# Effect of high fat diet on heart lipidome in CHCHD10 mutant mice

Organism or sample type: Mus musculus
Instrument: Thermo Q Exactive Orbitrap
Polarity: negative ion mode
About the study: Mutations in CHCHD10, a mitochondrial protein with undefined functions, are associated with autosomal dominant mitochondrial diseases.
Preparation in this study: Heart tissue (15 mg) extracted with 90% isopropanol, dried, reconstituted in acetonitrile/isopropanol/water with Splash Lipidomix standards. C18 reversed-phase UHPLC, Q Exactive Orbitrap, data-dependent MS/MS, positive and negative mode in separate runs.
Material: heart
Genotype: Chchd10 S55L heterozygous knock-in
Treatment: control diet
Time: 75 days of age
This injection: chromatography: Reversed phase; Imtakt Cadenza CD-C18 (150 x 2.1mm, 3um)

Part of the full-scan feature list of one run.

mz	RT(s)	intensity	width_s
333.0598	110	1.7e6	4
606.0758	110	1.6e6	7
586.0971	110	1.2e6	6
485.1027	110	9.9e5	5
245.0434	112	4.1e6	5
347.0402	112	2.8e6	15
346.0562	112	1.1e6	16
213.0495	115	8.7e5	7
228.0517	116	2.6e6	7
217.0355	116	9.1e5	7
292.0588	118	1.9e6	5
308.0327	118	1.5e6	6
277.0590	118	1.3e6	7
275.9563	118	1.1e6	6
207.9688	118	8.8e5	7
323.0888	118	7.7e5	7
286.9781	119	1.2e7	6
271.0042	119	7.8e6	6
306.0768	119	2.2e6	15
293.0331	119	2.0e6	7
309.0167	119	1.4e6	7
433.9747	119	1.4e6	6
596.9462	119	1.2e6	6
449.9490	119	1.1e6	6
256.0502	119	1.0e6	9
293.0427	119	1.0e6	7
341.0061	119	9.6e5	7
558.9896	119	8.6e5	6
259.9823	119	8.5e5	6
214.0237	119	7.9e5	7
325.0322	119	7.6e5	6
330.9987	119	7.5e5	7
215.0329	119	6.7e5	6
507.9072	119	6.4e5	6
267.0736	120	6.0e7	8
381.0665	120	8.8e6	5
392.0885	120	7.3e6	6
430.0441	120	4.5e6	6
249.0222	120	3.3e6	7
303.0504	120	2.4e6	7
414.0703	120	2.0e6	7
335.0612	120	2.0e6	7
351.0351	120	1.9e6	8
282.0845	120	1.6e6	8
574.9635	120	1.1e6	5
537.0076	120	1.0e6	5
436.0981	120	9.4e5	6
612.9202	120	9.2e5	6
252.0549	120	8.6e5	8
593.0154	120	7.7e5	6
268.0706	120	6.9e5	8
357.0553	121	6.1e6	6
368.0770	121	4.7e6	7
279.0390	121	1.7e6	8
305.0128	122	3.9e6	6
243.0623	122	1.5e6	9
316.0345	122	8.2e5	6
226.9966	123	1.8e6	8
287.0022	123	1.3e6	7
281.0516	124	1.3e6	6
263.0412	124	1.0e6	11
333.0942	124	9.9e5	6
218.1035	126	1.5e6	7
374.2453	197	3.0e6	8
420.2511	197	1.8e6	10
437.2412	197	1.2e6	10
568.2691	259	1.1e6	11
619.2894	267	1.7e7	10
311.1690	269	2.0e6	14
595.2898	273	1.9e6	9
507.2729	298	2.4e6	8
612.3310	301	2.2e7	8
621.3045	301	3.8e6	7
680.3185	301	1.3e6	8
629.3210	301	7.1e5	8
507.2726	313	2.8e6	7
325.1843	313	2.4e6	22
524.2781	314	4.2e7	8
588.3307	314	2.3e7	8
1067.6106	314	1.2e6	7
656.3185	314	1.1e6	8
1049.5642	314	9.3e5	6
605.3212	314	6.8e5	8
609.2566	314	6.7e5	8
592.2657	315	1.6e6	9
538.3149	319	9.6e5	12
564.3306	321	4.0e7	7
621.3044	321	4.0e6	8
632.3181	321	1.9e6	8
581.3209	321	1.3e6	8
504.3096	321	1.2e6	8
554.3019	321	8.0e5	8
616.3025	321	6.5e5	8
1083.6630	322	9.2e5	6
1043.6111	322	7.0e5	9
614.3465	324	1.7e6	7
500.2784	326	1.9e7	8
647.3204	326	7.3e5	8
552.2733	327	1.2e6	8
568.2656	327	9.8e5	7
450.2627	327	7.7e5	8
571.2888	333	2.6e6	7
564.3308	334	2.4e7	8
476.2782	334	1.1e7	7
319.2278	334	5.6e6	7
566.3367	334	1.5e6	8
581.3210	334	9.0e5	8
504.3097	334	7.9e5	7
544.2659	334	6.7e5	8
526.2943	335	1.1e6	7
339.1999	340	2.4e6	13
590.3468	341	4.2e6	8
597.3049	341	2.7e6	8
614.3466	342	3.7e6	8
509.2884	344	5.0e6	7
483.2731	348	5.4e6	7
502.2946	353	9.3e5	7
526.2942	354	5.2e6	7
540.3311	356	4.4e6	8
616.3626	361	7.8e5	8
573.3901	364	1.1e6	8
634.3340	366	1.8e6	7
583.3365	366	9.7e5	8
566.3462	367	2.4e7	8
506.3256	367	6.7e5	8
1061.6791	369	1.4e6	7
460.2833	369	8.9e5	7
540.3305	370	7.9e7	8
480.3093	370	3.7e6	8
1035.6633	370	3.7e6	6
557.3205	370	2.3e6	9
452.2782	370	8.7e5	7
608.3181	371	3.5e6	9
530.3017	371	1.4e6	8
1103.6503	371	1.0e6	7
592.3027	371	6.8e5	9
528.3096	373	1.2e6	8
676.3055	373	6.7e5	9
1068.7223	376	6.7e5	7
641.3778	377	1.6e6	9
513.3689	377	8.4e5	8
573.3900	378	2.6e7	9
485.3376	378	3.8e6	8
572.3839	378	1.6e6	8
590.3803	378	9.0e5	8
634.3337	380	1.1e6	10
592.3622	380	6.6e5	8
599.3200	381	6.9e5	8
452.2783	383	2.5e7	8
520.2655	383	1.7e6	9
537.2564	383	8.0e5	8
553.3253	390	2.1e6	9
570.3158	390	9.1e5	7
485.3376	391	3.2e7	8
484.3315	391	2.2e6	8
971.6830	391	1.2e6	7
964.6386	392	1.5e6	7
986.6211	392	6.6e5	7
478.2939	394	2.2e7	9
546.2814	394	1.5e6	10
524.3355	396	2.7e6	8
599.3203	397	5.2e7	9
667.3079	397	2.2e6	9
1199.6476	397	7.9e5	7
524.2997	402	1.7e6	11
698.2869	402	1.3e6	8
526.3520	406	6.7e5	10
554.3468	408	1.5e6	10
436.2836	415	9.5e6	8
511.3043	415	1.1e6	8
504.2714	415	1.0e6	8
462.2998	423	5.0e6	10
466.2942	423	9.3e5	10
568.3630	431	2.1e6	10
568.3618	450	1.3e8	9
1091.7255	450	7.5e6	9
508.3404	450	4.3e6	9
480.3094	450	3.0e6	8
558.3332	450	2.0e6	12
1159.7129	450	1.7e6	12
612.3516	450	1.3e6	9
1108.7156	450	7.9e5	12
636.3494	451	4.9e6	14
585.3518	452	3.0e6	13
620.3339	452	7.7e5	15
594.3777	453	1.0e6	8
704.3369	453	9.8e5	16
485.0689	457	9.9e5	9
548.2969	466	5.0e6	13
1003.6737	466	7.9e5	9
480.3094	467	9.9e7	9
961.6264	467	8.8e6	8
983.6084	467	3.0e6	9
565.2875	467	2.0e6	13
578.2870	467	7.5e5	12
1464.9245	467	6.6e5	9
616.2845	471	1.1e6	14
506.3249	472	9.2e5	9
327.2331	477	1.8e6	10
582.3787	497	7.6e5	10
